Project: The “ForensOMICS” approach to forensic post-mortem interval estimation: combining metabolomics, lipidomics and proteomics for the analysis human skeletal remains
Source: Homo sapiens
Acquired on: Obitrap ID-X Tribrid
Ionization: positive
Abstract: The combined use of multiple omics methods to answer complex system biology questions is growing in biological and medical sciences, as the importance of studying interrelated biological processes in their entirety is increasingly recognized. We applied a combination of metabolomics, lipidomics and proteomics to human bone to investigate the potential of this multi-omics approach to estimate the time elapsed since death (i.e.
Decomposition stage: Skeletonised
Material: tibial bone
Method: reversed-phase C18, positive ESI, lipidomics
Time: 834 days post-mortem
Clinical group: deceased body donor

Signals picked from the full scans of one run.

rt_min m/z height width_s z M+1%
11.82 707.624 4.5e5 5 1 50
11.82 658.614 4.2e5 5 1 47
11.83 886.785 8.5e5 8 1 54
11.84 912.799 3.8e5 6 1 60
11.85 812.749 1.0e6 5 1 73
11.85 884.770 5.3e5 7 1 72
11.87 864.801 7.0e5 5 1 61
11.87 852.792 2.9e5 7 1 74
11.88 950.809 1.0e6 13 1 57
11.93 841.668 4.7e5 7 1 71
11.93 773.663 3.3e5 6 1 42
11.95 1168.849 1.0e6 2 - -
11.95 1080.797 1.0e6 2 - -
11.95 1124.823 9.0e5 2 1 87
11.95 672.490 8.3e5 2 - -
11.95 842.847 8.2e5 5 1 75
11.95 878.640 7.5e5 2 - -
11.95 832.636 6.6e5 12 - -
11.95 993.748 6.4e5 2 - -
11.95 920.827 6.2e5 6 1 69
11.95 797.645 6.1e5 9 - -
11.95 541.451 5.8e5 2 - -
11.95 728.588 5.4e5 3 - -
11.95 866.097 5.3e5 3 - -
11.95 760.579 5.1e5 2 - -
11.95 948.858 4.9e5 3 - -
11.95 702.501 4.2e5 3 - -
11.95 583.410 4.2e5 2 - -
11.95 616.490 4.0e5 2 - -
11.95 492.364 4.0e5 3 - -
11.95 894.811 3.9e5 4 1 53
11.95 735.023 3.6e5 3 - -
11.95 931.636 3.5e5 3 - -
11.95 640.536 3.5e5 2 - -
11.95 1185.849 3.5e5 9 - -
11.95 864.625 3.4e5 3 - -
11.95 504.368 3.3e5 4 - -
11.95 642.479 3.3e5 2 - -
11.95 835.621 3.0e5 18 - -
11.95 542.426 2.9e5 18 - -
11.95 394.317 2.7e5 4 - -
11.95 891.812 2.6e5 10 - -
11.95 572.934 2.6e5 7 - -
11.95 666.466 2.4e5 3 - -
11.95 866.599 2.3e5 16 - -
11.97 510.034 2.3e5 3 - -
11.97 949.862 2.2e5 7 - -
11.99 798.648 3.8e5 5 - -
12.00 888.800 8.2e5 7 1 58
12.00 808.864 5.6e5 5 1 69
12.00 867.683 5.6e5 6 1 68
12.00 1169.853 4.8e5 6 1 38
12.00 922.668 3.7e5 6 - -
12.00 629.503 3.6e5 15 - -
12.00 744.583 3.3e5 8 - -
12.00 656.531 2.9e5 9 - -
12.00 910.125 2.9e5 9 - -
12.00 917.828 2.6e5 10 1 60
12.00 596.510 2.5e5 20 - -
12.00 757.036 2.5e5 13 - -
12.00 968.166 2.4e5 6 - -
12.00 637.115 2.4e5 8 - -
12.01 880.114 7.8e5 3 - -
12.01 901.625 6.7e5 6 - -
12.01 1008.740 5.7e5 6 1 51
12.01 533.719 5.7e5 9 - -
12.01 921.690 3.4e5 3 - -
12.01 1184.845 3.3e5 9 - -
12.01 817.645 3.3e5 16 - -
12.01 837.090 2.9e5 13 - -
12.01 491.876 2.8e5 13 - -
12.01 598.419 2.4e5 5 - -
12.02 539.050 3.8e5 7 - -
12.02 391.343 2.7e5 14 - -
12.04 914.816 1.1e6 6 1 60
12.04 776.573 9.2e5 11 1 30
12.04 860.666 8.3e5 9 - -
12.04 821.570 7.3e5 11 2 102
12.04 992.746 7.3e5 6 - -
12.04 843.584 5.5e5 6 2 95
12.04 964.714 5.5e5 8 - -
12.04 1052.767 4.7e5 6 1 60
12.04 902.629 4.4e5 10 - -
12.04 880.615 4.1e5 3 - -
12.04 923.638 3.8e5 6 2 126
12.04 532.385 3.7e5 8 - -
12.04 945.652 3.2e5 9 2 102
12.04 598.453 3.2e5 8 - -
12.04 700.557 3.1e5 5 - -
12.04 528.438 2.9e5 8 - -
12.04 514.377 2.8e5 7 - -
12.04 520.333 2.6e5 4 - -
12.04 801.063 2.3e5 13 - -
12.04 443.337 2.3e5 5 - -
12.05 893.699 1.1e6 6 1 45
12.05 1036.772 8.7e5 6 - -
12.05 1124.824 8.4e5 5 1 53
12.05 940.831 7.8e5 6 1 64
12.05 1168.851 7.8e5 5 - -
12.05 919.715 5.4e5 8 - -
